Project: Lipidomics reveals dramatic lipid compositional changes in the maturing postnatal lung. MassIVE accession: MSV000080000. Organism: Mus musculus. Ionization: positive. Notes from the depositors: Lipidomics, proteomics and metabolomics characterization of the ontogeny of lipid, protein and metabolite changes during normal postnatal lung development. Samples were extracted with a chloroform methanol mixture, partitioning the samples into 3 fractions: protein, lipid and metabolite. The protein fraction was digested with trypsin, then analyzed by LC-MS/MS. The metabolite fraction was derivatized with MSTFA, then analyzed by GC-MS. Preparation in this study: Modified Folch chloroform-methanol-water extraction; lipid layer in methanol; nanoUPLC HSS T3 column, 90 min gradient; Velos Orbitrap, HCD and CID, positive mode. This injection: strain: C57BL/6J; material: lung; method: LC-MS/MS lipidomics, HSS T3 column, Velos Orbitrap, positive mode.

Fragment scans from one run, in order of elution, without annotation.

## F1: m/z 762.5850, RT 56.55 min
184.027=999;
184.988=314;
186.094=112;
378.307=47

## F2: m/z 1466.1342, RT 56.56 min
718.545=999;
719.558=31;
732.588=154;
734.553=32;
748.554=967;
749.332=33;
762.581=137;
901.651=42;
931.618=104;
1407.135=49

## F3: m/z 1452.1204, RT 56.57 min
718.552=963;
719.557=51;
732.590=155;
733.606=45;
734.561=999;
748.584=149;
901.635=51;
917.584=105;
1393.046=54

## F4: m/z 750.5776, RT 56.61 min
184.015=519;
185.000=146;
185.995=61;
266.270=34;
359.266=99;
361.250=48;
364.234=999;
387.242=447;
390.241=308;
392.246=350;
609.562=46;
626.571=48;
732.624=282

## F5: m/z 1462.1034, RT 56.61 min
577.637=91;
696.861=35;
702.562=113;
718.712=376;
720.052=87;
720.756=60;
721.396=48;
733.441=44;
734.322=45;
742.679=76;
744.641=999;
758.621=237;
760.615=72;
784.683=70;
786.662=43;
800.948=54;
802.102=53;
845.637=54;
901.716=58;
910.753=123;
969.768=32;
1403.249=48

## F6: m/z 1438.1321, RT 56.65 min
718.640=632;
719.579=999;
720.590=636;
732.673=77;
733.671=154;
734.702=61;
901.755=36;
902.617=104;
903.733=76;
1379.148=62

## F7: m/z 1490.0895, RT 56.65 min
603.609=867;
604.640=999;
605.583=687;
702.626=140;
704.449=358;
718.657=803;
719.705=331;
744.623=544;
745.585=709;
746.516=169;
756.656=109;
770.740=373;
771.744=178;
772.633=288;
786.695=746;
788.339=125;
800.652=115;
812.720=114;
901.911=195;
969.961=186;
970.743=163;
1431.093=139

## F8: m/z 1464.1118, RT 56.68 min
678.548=132;
704.625=91;
718.579=581;
719.723=209;
721.123=59;
722.799=36;
732.678=272;
733.741=160;
745.783=302;
746.651=999;
748.627=98;
760.668=216;
761.914=67;
786.678=62;
787.312=59;
861.597=54;
901.630=279;
902.693=375;
903.509=58;
911.716=79;
928.868=41;
1405.227=79

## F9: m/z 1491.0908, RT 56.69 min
706.613=579;
718.534=770;
719.495=38;
720.589=66;
732.509=316;
734.660=202;
746.581=91;
747.431=61;
758.618=111;
760.499=91;
772.695=91;
774.579=999;
775.288=70;
786.669=888;
788.657=145;
800.801=83;
802.399=38;
889.452=54;
901.660=58;
957.695=52;
969.602=47;
1433.152=188

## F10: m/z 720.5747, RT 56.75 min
184.072=999;
185.075=243;
186.076=105

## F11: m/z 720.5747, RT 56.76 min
184.020=999;
184.993=300;
186.002=133;
479.340=36;
480.392=40

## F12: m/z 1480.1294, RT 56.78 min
718.621=756;
719.562=898;
720.605=543;
732.528=193;
733.671=119;
734.637=63;
746.737=41;
748.668=65;
760.640=727;
761.592=999;
762.631=915;
774.771=66;
775.629=167;
776.634=130;
902.635=57;
943.749=66;
944.740=89;
945.659=42;
1420.971=174;
1422.026=36

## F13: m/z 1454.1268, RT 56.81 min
706.541=42;
718.583=513;
719.596=904;
720.570=639;
721.727=30;
732.529=50;
733.721=133;
734.600=686;
735.600=999;
736.622=713;
748.613=102;
749.604=181;
750.601=70;
902.638=52;
918.661=127;
919.634=118;
1395.107=116

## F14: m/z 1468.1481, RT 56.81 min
718.592=560;
719.589=791;
720.561=513;
732.572=60;
733.602=96;
734.562=835;
735.557=36;
748.604=621;
749.600=999;
750.600=562;
762.742=68;
763.623=160;
764.567=100;
902.687=34;
903.725=51;
917.616=63;
932.725=79;
933.801=61;
1408.986=103

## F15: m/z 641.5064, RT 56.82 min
237.039=999;
238.040=598;
269.172=50;
285.204=172;
287.210=200;
311.121=149;
312.084=117;
337.267=111;
339.261=180;
355.170=50;
359.333=55;
361.363=53;
371.101=105;
372.099=106;
386.215=82;
460.169=91;
534.151=79;
549.460=251;
557.480=60;
567.510=68;
623.516=938;
641.508=322

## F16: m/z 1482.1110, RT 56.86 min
718.644=55;
719.652=70;
720.547=77;
721.693=62;
734.569=773;
735.569=37;
748.632=999;
749.784=39;
761.763=72;
762.638=196;
763.646=103;
764.660=95;
917.630=71;
931.675=65;
1089.158=31;
1423.108=62

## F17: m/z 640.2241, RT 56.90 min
237.053=999;
311.062=148;
355.021=33;
371.046=135;
385.079=54;
459.088=45;
533.131=36

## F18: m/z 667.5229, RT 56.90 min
215.057=33;
293.237=33;
295.176=72;
311.147=147;
313.192=197;
337.228=272;
339.286=209;
367.358=33;
369.290=54;
385.238=144;
387.241=261;
517.403=31;
557.494=64;
571.438=39;
575.456=144;
583.487=33;
593.526=93;
622.379=30;
631.610=30;
649.499=999;
650.609=36;
667.519=553

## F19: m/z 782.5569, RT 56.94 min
184.001=229;
599.599=44;
627.527=416;
641.543=999;
723.499=205

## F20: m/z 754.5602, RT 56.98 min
364.240=673;
365.220=876;
366.212=422;
389.277=190;
390.256=415;
391.248=324;
613.542=999;
695.458=85;
736.547=341

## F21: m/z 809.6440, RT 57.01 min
183.999=999;
626.601=45;
654.571=36;
750.506=280;
751.536=33;
791.669=109

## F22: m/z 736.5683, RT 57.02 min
184.072=999;
185.075=273;
186.076=108;
736.566=37

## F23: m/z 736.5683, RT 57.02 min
184.002=999;
184.993=305;
185.982=120

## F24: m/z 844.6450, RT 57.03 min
184.059=197;
659.578=999;
703.492=208;
784.649=52;
785.589=102;
786.682=247;
826.569=132

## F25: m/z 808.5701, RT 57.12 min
183.982=222;
625.520=195;
653.537=108;
667.564=176;
749.454=999;
750.243=40

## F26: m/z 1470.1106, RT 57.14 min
720.698=328;
721.672=67;
732.737=265;
734.775=750;
735.605=818;
736.564=286;
737.219=293;
748.693=366;
749.747=999;
750.704=623;
751.415=46;
752.487=763;
763.137=360;
764.749=97;
903.324=144;
1213.742=422;
1438.162=217

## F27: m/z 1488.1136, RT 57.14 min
718.602=534;
719.657=59;
720.610=109;
732.680=58;
744.644=174;
753.891=39;
768.531=89;
769.635=235;
770.587=999;
783.648=35;
784.682=170;
786.814=119;
855.514=30;
884.705=41;
901.385=79;
1428.923=112

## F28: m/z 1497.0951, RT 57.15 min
390.307=99;
603.626=76;
721.597=122;
734.641=210;
735.600=357;
736.630=158;
737.574=102;
744.495=79;
745.727=135;
748.699=999;
749.548=556;
760.541=297;
762.692=349;
763.575=452;
775.547=91;
779.601=207;
792.862=82;
843.694=111;
932.530=92;
945.754=80;
1116.936=121;
1438.099=119

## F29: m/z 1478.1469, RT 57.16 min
718.556=860;
719.566=809;
720.586=38;
732.729=114;
733.693=109;
734.619=86;
735.612=33;
744.652=63;
745.650=56;
759.952=57;
760.568=899;
761.564=999;
774.693=169;
775.626=197;
901.719=44;
902.754=66;
943.763=76;
944.733=74;
1420.090=128

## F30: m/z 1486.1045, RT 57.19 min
718.618=704;
720.365=203;
721.282=45;
732.844=68;
734.682=62;
750.569=75;
767.545=108;
768.542=999;
782.873=76;
834.884=105;
901.817=56;
951.735=185;
1200.681=77

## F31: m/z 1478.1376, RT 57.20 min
718.572=925;
732.629=125;
734.576=127;
744.629=150;
758.582=41;
759.602=42;
760.579=999;
761.273=39;
774.608=159;
901.608=32;
943.613=80;
1419.094=66

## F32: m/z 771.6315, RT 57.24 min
183.966=999;
184.961=139;
603.510=177;
630.556=36;
631.553=182;
754.595=167

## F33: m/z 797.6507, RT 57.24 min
184.030=878;
185.024=133;
414.318=64;
505.277=36;
657.545=293;
658.545=44;
675.564=104;
739.544=50;
755.502=999;
756.501=175;
780.675=192

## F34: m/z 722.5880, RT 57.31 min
124.999=33;
184.072=999;
185.075=264;
186.076=128

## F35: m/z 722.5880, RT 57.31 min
183.975=999;
184.960=372;
185.993=162

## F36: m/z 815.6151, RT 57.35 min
124.999=39;
184.072=999;
185.075=300;
186.076=205

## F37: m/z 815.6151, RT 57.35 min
183.985=999;
184.970=310;
185.974=211;
772.486=62

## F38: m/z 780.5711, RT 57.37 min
183.987=72;
386.233=61;
387.233=98;
388.241=69;
389.302=213;
390.256=861;
391.257=999;
392.244=488;
393.232=201;
394.261=232;
395.244=154;
396.240=53;
600.573=57;
611.607=32;
639.604=95;
721.582=47;
762.540=367

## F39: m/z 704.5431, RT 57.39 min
184.072=503;
185.075=33;
266.283=55;
267.286=50;
313.271=136;
314.275=206;
315.278=131;
339.287=592;
340.290=999;
341.293=706;
364.258=107;
365.262=187;
366.264=100;
391.277=48;
686.534=30

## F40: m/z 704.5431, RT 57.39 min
184.044=61;
313.345=36;
314.253=37;
339.285=192;
340.294=271;
341.283=208;
364.268=696;
365.246=999;
366.212=612;
366.975=36;
390.265=163;
391.282=251;
392.288=190;
535.532=39;
686.551=348

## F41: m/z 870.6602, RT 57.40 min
184.065=124;
190.079=34;
288.063=173;
685.622=557;
687.357=51;
729.660=473;
772.837=32;
811.703=110;
812.678=999;
852.740=130

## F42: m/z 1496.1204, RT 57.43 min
719.597=89;
720.623=577;
721.623=999;
722.540=652;
734.627=126;
735.605=289;
736.664=188;
748.757=168;
749.615=59;
761.675=154;
762.624=249;
774.581=433;
775.647=739;
776.618=468;
778.732=59;
788.589=103;
789.622=59;
805.526=54;
905.757=125;
957.728=55;
958.868=158;
1437.143=401

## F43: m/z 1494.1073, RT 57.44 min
718.681=95;
719.796=214;
720.678=999;
734.700=248;
744.673=39;
745.725=42;
748.616=34;
759.972=36;
760.654=100;
774.651=811;
775.718=141;
776.660=157;
788.635=159;
789.691=38;
903.739=48;
957.664=98;
1435.183=58

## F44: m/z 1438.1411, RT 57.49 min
718.599=55;
719.644=109;
720.603=999;
721.589=162;
722.599=88;
734.628=186;
903.739=77;
1381.134=47

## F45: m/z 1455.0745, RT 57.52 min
720.496=582;
721.560=999;
722.653=553;
723.612=32;
734.553=370;
735.573=699;
736.609=405;
737.713=39;
748.710=70;
749.575=129;
750.553=82;
820.832=36;
904.729=34;
918.673=74;
919.513=91;
1397.158=67

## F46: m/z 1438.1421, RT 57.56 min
718.572=566;
719.504=80;
720.579=999;
721.452=34;
732.577=111;
734.645=102;
901.678=75;
903.678=46;
1379.127=48

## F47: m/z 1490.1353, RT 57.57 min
504.397=35;
718.580=36;
720.703=286;
744.686=791;
745.685=451;
746.601=999;
758.735=102;
759.579=93;
760.643=145;
770.607=232;
784.646=47;
786.643=42;
927.683=79;
928.672=33;
929.729=52;
1431.186=42

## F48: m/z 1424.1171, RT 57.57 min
679.447=167;
693.037=148;
702.803=129;
704.464=141;
705.351=53;
706.570=672;
718.636=999;
720.602=322;
721.768=81;
732.762=72;
733.704=39;
735.951=61;
770.326=47;
788.560=72;
901.642=39;
902.693=119;
903.809=100;
904.816=227;
1364.916=121;
1388.062=94

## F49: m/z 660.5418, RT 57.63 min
312.159=47;
313.207=161;
314.225=197;
315.232=92;
337.211=60;
363.256=45;
625.515=104;
643.490=999

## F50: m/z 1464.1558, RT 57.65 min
718.559=275;
719.591=70;
720.567=999;
732.602=51;
734.600=114;
744.672=696;
745.623=52;
746.612=500;
758.551=140;
760.614=62;
901.716=42;
903.698=74;
927.574=103;
1405.195=74

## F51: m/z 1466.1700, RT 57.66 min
718.600=50;
719.667=58;
720.624=999;
721.597=177;
722.628=62;
734.610=149;
744.595=56;
745.641=143;
746.625=979;
747.589=117;
748.643=96;
760.614=131;
903.640=76;
929.754=80;
1407.058=95

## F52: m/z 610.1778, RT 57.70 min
149.044=156;
167.054=58;
221.083=257;
239.093=166;
281.049=119;
285.008=325;
299.060=230;
344.975=64;
355.068=999;
400.982=106;
415.034=97;
418.992=88

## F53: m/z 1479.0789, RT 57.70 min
719.621=143;
720.594=934;
721.567=932;
722.639=113;
734.662=590;
735.542=707;
746.535=937;
747.555=999;
748.473=176;
749.625=85;
759.892=82;
760.660=645;
761.639=717;
762.541=98;
763.658=90;
774.449=117;
775.665=102;
904.582=155;
917.676=102;
943.620=88;
944.579=98;
1422.115=137

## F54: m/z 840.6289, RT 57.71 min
183.997=999;
184.972=282;
185.964=122;
655.625=191;
781.545=37;
822.797=31

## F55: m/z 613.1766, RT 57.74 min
149.044=324;
221.082=320;
222.083=230;
223.079=199;
239.093=237;
240.094=165;
241.090=138;
282.049=127;
285.007=369;
286.008=341;
287.005=397;
288.005=212;
299.059=198;
300.060=242;
301.057=211;
355.067=424;
356.068=845;
357.065=942;
358.065=999;
403.979=148;
418.032=128;
421.990=132

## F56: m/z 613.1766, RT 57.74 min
221.026=53;
222.013=39;
223.028=30;
281.026=34;
281.997=42;
282.998=53;
284.071=35;
355.060=372;
356.046=785;
357.018=990;
357.997=999;
372.052=38;
373.065=55;
374.042=53;
580.052=142;
596.081=89

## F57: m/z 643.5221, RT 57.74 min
287.220=51;
311.276=46;
312.233=45;
313.229=55;
314.234=40;
315.258=57;
337.295=57;
339.317=78;
361.343=39;
363.235=59;
385.348=41;
491.410=46;
517.435=71;
531.484=92;
533.472=81;
545.453=90;
551.490=206;
559.537=93;
569.476=108;
587.507=53;
625.533=999;
626.376=63

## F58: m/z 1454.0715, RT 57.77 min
719.749=61;
720.601=837;
721.592=999;
722.557=46;
734.591=715;
735.571=713;
736.606=88;
748.557=138;
749.679=130;
904.763=47;
917.657=83;
918.648=87;
1396.068=99

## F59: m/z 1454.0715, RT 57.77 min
718.611=39;
719.641=66;
720.568=999;
721.516=61;
733.595=39;
734.567=796;
735.581=62;
736.600=53;
748.625=114;
917.561=102;
1394.998=65

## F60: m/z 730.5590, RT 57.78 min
141.909=31;
184.072=994;
293.300=38;
325.166=31;
339.287=598;
340.290=999;
341.293=570;
366.306=65;
367.305=32;
390.275=84;
391.277=170;
392.280=95;
712.548=34

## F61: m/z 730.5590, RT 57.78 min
184.040=36;
339.220=147;
340.250=250;
341.257=152;
364.213=53;
365.223=82;
366.296=53;
390.236=643;
391.234=999;
392.233=709;
561.503=48;
589.535=45;
712.559=362

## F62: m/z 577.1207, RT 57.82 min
123.114=51;
221.065=590;
239.215=46;
281.086=273;
295.073=61;
321.212=40;
340.948=63;
355.117=702;
415.031=492;
489.086=225;
499.512=35;
541.544=36;
558.519=999;
559.562=547;
560.554=32

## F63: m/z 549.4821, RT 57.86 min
121.027=43;
123.061=67;
135.036=89;
137.076=60;
149.051=37;
151.144=40;
163.132=34;
211.153=89;
219.127=118;
221.161=37;
237.161=365;
238.069=25;
239.172=266;
247.148=41;
265.209=153;
285.152=55;
293.159=54;
311.257=22;
313.223=218;
321.206=37;
475.540=48;
549.479=999
